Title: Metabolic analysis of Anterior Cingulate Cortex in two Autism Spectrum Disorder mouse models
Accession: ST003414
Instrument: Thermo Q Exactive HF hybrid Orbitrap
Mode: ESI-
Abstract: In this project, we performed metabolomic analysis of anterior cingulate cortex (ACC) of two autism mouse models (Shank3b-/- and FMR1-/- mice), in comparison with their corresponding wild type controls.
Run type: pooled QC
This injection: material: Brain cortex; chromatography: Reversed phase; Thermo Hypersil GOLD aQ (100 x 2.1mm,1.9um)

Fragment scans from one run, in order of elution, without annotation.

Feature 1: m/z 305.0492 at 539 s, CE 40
51.500 : 79, 66.266 : 100, 66.611 : 78, 96.805 : 87, 174.024 : 95, 246.392 : 83

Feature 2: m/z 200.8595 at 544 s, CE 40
59.014 : 10, 99.926 : 100, 200.860 : 69

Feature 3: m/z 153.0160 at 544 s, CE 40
75.630 : 5, 84.723 : 5, 101.121 : 5, 133.010 : 100, 153.016 : 19

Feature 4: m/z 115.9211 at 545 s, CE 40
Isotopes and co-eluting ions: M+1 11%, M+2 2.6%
99.926 : 40, 115.921 : 100

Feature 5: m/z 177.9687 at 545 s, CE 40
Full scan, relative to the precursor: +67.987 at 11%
59.014 : 100

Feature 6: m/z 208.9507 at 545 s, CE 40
51.506 : 14, 76.139 : 14, 107.926 : 24, 178.911 : 100, 208.952 : 44

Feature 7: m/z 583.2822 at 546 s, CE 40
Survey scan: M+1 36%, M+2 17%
65.883 : 20, 114.838 : 19, 115.921 : 100, 118.013 : 21, 130.945 : 45, 140.174 : 21, 208.807 : 24, 292.255 : 24, 302.283 : 44

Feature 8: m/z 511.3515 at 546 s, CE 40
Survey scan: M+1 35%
135.901 : 49, 302.306 : 100, 350.080 : 43, 451.327 : 89

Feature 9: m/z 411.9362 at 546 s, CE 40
59.014 : 100, 80.957 : 47, 152.161 : 53, 220.895 : 42, 233.137 : 45, 235.975 : 57, 292.249 : 46

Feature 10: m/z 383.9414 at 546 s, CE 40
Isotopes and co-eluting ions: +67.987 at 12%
50.902 : 22, 59.014 : 100, 95.071 : 23, 235.975 : 39

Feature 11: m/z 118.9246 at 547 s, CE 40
99.926 : 2, 101.129 : 1, 101.925 : 6, 118.925 : 100

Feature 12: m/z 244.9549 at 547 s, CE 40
60.941 : 5, 61.922 : 4, 142.925 : 100, 143.925 : 8, 244.956 : 49

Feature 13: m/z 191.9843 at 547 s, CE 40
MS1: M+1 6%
59.014 : 100, 107.927 : 5

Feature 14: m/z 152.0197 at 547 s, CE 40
132.013 : 100, 133.010 : 39, 149.113 : 8, 152.020 : 20

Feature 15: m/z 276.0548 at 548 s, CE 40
50.938 : 58, 64.066 : 57, 65.075 : 59, 101.951 : 59, 130.017 : 100, 245.296 : 58

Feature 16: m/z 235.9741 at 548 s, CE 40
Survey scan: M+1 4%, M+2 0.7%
59.014 : 100, 191.985 : 8, 235.974 : 5

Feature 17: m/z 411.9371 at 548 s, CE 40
59.014 : 100, 61.066 : 43, 95.957 : 35, 381.466 : 38

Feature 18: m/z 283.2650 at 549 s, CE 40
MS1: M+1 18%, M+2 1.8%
70.815 : 1, 283.265 : 100

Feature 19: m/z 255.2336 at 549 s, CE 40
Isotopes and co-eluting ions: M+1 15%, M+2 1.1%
63.808 : 1, 255.234 : 100

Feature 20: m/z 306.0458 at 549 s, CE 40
63.133 : 66, 67.894 : 79, 87.575 : 100, 90.204 : 71, 92.296 : 69, 302.294 : 91

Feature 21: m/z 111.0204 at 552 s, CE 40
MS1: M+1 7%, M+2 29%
92.723 : 27, 99.308 : 30, 111.020 : 100

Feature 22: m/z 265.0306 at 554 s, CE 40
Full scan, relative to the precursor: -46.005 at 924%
103.965 : 29, 133.010 : 100, 135.911 : 30, 142.926 : 80, 146.169 : 27, 265.030 : 44

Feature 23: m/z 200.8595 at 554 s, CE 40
59.014 : 10, 99.926 : 100, 200.860 : 74

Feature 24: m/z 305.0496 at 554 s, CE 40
69.555 : 87, 102.113 : 100, 111.176 : 99, 273.521 : 93

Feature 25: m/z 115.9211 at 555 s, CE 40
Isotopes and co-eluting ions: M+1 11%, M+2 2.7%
99.926 : 39, 115.921 : 100

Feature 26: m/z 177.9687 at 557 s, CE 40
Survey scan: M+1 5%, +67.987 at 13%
59.014 : 100

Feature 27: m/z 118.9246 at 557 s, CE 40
70.041 : 1, 99.926 : 1, 101.924 : 6, 101.931 : 2, 118.925 : 100

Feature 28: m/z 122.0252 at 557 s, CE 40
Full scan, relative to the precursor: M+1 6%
66.035 : 45, 83.873 : 7, 94.030 : 100, 122.025 : 91

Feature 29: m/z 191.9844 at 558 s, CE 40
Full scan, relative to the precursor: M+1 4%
59.014 : 100, 107.927 : 6

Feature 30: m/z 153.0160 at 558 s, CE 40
64.943 : 7, 73.067 : 6, 133.010 : 100, 139.865 : 6, 153.016 : 19

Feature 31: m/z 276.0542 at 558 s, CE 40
78.935 : 44, 90.092 : 40, 130.018 : 66, 131.014 : 100, 276.054 : 47

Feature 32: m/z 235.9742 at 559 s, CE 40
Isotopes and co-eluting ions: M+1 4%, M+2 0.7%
59.014 : 100, 191.985 : 7, 235.974 : 4

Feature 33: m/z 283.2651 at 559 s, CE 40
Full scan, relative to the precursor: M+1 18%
283.187 : 1, 283.265 : 100, 283.322 : 1, 283.338 : 1

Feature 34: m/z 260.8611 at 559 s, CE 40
81.908 : 10, 129.022 : 40, 130.018 : 100, 131.014 : 39, 142.925 : 53, 187.177 : 8, 214.122 : 8, 217.035 : 23, 218.031 : 11, 242.850 : 24, 243.031 : 15, 260.863 : 38

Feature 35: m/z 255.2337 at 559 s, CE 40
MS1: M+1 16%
255.142 : 1, 255.170 : 1, 255.234 : 100, 255.314 : 1

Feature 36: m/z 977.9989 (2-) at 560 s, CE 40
134.377 : 9, 181.097 : 11, 363.526 : 11, 568.781 : 11, 657.869 : 10, 686.541 : 10, 711.396 : 10, 783.352 : 10, 809.285 : 10, 968.995 : 11, 977.995 : 100, 1601.558 : 12

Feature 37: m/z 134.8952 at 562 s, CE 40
93.035 : 1, 99.926 : 7, 134.895 : 100

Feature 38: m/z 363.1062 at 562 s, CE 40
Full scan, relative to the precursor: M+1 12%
129.895 : 28, 129.906 : 31, 219.004 : 34, 223.136 : 28, 276.075 : 100, 363.107 : 84

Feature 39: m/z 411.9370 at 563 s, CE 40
55.730 : 57, 56.227 : 60, 59.014 : 100, 62.312 : 56, 74.956 : 55, 101.142 : 67, 114.860 : 66, 150.694 : 56

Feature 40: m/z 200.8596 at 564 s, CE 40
59.014 : 8, 99.926 : 100, 200.860 : 67

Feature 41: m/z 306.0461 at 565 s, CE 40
88.862 : 60, 140.080 : 61, 146.001 : 61, 174.025 : 100, 175.021 : 98, 275.758 : 62

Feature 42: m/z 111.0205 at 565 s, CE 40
57.565 : 30, 59.202 : 29, 72.671 : 33, 74.715 : 37, 79.282 : 37, 80.690 : 33, 88.792 : 33, 111.021 : 100

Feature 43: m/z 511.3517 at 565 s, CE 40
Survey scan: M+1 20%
89.089 : 51, 126.093 : 46, 128.145 : 43, 451.329 : 100

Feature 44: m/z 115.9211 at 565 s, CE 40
99.926 : 42, 115.921 : 100

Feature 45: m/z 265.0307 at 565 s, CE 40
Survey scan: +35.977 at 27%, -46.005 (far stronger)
52.918 : 23, 61.904 : 24, 131.014 : 37, 133.009 : 100, 142.925 : 91, 152.082 : 25, 221.021 : 33, 265.031 : 38

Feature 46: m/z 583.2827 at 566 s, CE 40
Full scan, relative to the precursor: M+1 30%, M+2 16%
115.922 : 73, 129.935 : 83, 150.163 : 62, 172.935 : 100, 454.155 : 74, 550.036 : 75

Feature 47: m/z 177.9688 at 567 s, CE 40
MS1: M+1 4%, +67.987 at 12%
59.014 : 100

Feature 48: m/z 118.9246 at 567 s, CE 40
69.013 : 1, 99.926 : 3, 101.924 : 6, 118.925 : 100

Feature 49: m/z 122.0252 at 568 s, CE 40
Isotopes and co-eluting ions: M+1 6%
66.035 : 42, 80.956 : 11, 94.030 : 100, 122.025 : 99

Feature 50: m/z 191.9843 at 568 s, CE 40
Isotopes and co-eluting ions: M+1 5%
59.014 : 100, 107.927 : 5

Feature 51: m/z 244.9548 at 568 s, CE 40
142.925 : 100, 143.925 : 6, 244.955 : 40

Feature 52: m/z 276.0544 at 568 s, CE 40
93.012 : 30, 130.018 : 92, 131.014 : 100, 146.081 : 32, 211.161 : 38

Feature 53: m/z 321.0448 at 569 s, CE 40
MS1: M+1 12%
100.953 : 33, 119.051 : 68, 121.030 : 100, 153.046 : 29, 321.044 : 97

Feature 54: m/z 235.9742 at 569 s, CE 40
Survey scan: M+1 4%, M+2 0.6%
59.014 : 100, 191.985 : 8, 235.974 : 5

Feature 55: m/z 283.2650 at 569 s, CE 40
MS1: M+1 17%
283.192 : 1, 283.206 : 1, 283.265 : 100, 283.343 : 1

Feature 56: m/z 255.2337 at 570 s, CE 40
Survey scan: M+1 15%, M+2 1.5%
255.149 : 1, 255.234 : 100, 255.300 : 1

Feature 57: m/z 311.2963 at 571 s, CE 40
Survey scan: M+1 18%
98.353 : 40, 180.921 : 35, 189.533 : 33, 311.296 : 100

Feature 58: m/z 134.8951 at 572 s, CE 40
99.926 : 6, 117.919 : 1, 134.895 : 100

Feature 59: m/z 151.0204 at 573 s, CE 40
116.871 : 8, 118.900 : 17, 131.014 : 100, 132.013 : 25, 136.017 : 41

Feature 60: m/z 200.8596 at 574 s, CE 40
59.014 : 9, 99.926 : 100, 200.860 : 69
